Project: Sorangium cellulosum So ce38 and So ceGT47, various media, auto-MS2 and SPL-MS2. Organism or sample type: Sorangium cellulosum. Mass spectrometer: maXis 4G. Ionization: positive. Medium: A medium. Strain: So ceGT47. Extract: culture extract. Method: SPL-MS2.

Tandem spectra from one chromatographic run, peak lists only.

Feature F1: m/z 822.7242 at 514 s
• 293.1320 → 999
• 293.0976 → 939
• 585.2215 → 690
• 236.1101 → 593
• 567.2117 → 412
• 586.2245 → 275
• 311.1082 → 233
• 294.1339 → 182
• 568.2136 → 144
• 398.1747 → 137

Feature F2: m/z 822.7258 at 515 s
• 293.0979 → 999
• 293.1314 → 824
• 585.2213 → 680
• 236.1106 → 484
• 567.2112 → 328
• 586.2234 → 245
• 311.1079 → 210
• 294.1347 → 159
• 380.1656 → 124
• 294.1016 → 103

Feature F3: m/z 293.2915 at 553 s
• 236.1104 → 999
• 265.1370 → 105
• 237.1109 → 98

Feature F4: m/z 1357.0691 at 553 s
• 441.3719 → 999
• 423.3619 → 653
• 442.3758 → 429
• 599.3934 → 405
• 635.4148 → 317
• 959.5221 → 295
• 424.3645 → 224
• 617.4043 → 223
• 960.5267 → 164
• 600.3973 → 150

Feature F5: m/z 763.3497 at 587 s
• 423.3616 → 999
• 236.1100 → 946
• 441.3726 → 838
• 293.1326 → 789
• 382.1797 → 482
• 405.3513 → 232
• 203.1799 → 230
• 424.3655 → 209
• 442.3756 → 180
• 599.3933 → 161

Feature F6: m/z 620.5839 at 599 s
• 250.1257 → 999
• 602.3131 → 674
• 396.1998 → 420
• 584.3033 → 394
• 278.1207 → 389
• 566.2924 → 260
• 603.3160 → 226
• 251.1283 → 223
• 585.3069 → 192
• 372.1978 → 168

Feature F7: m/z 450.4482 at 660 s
• 309.2422 → 999
• 310.2454 → 256
• 278.2466 → 137
• 279.2518 → 50

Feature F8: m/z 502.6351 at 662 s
• 160.0974 → 999
• 378.2633 → 508
• 406.2592 → 389
• 484.3399 → 195
• 202.1069 → 173
• 379.2657 → 110
• 407.2604 → 107
• 270.1689 → 69
• 161.1000 → 65
• 187.1487 → 54

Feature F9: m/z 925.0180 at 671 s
• 476.3369 → 999
• 458.3250 → 688
• 477.3389 → 349
• 459.3303 → 239
• 441.3010 → 122
• 516.3696 → 97
• 517.3722 → 61
• 518.3713 → 61
• 440.3154 → 60
• 370.3086 → 54

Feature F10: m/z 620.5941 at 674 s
• 516.3687 → 999
• 250.1255 → 444
• 602.3132 → 395
• 517.3718 → 386
• 278.1225 → 180
• 584.3033 → 174
• 372.1993 → 165
• 566.2918 → 164
• 585.3057 → 156
• 266.1213 → 136

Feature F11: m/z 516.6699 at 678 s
• 343.1885 → 999
• 233.1534 → 939
• 419.2017 → 921
• 187.1481 → 898
• 215.1423 → 887
• 201.1640 → 722
• 195.1168 → 703
• 439.2820 → 673
• 273.1473 → 651
• 235.0953 → 632

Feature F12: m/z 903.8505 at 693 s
• 311.2584 → 999
• 312.2619 → 269
• 452.2780 → 187
• 453.2789 → 55
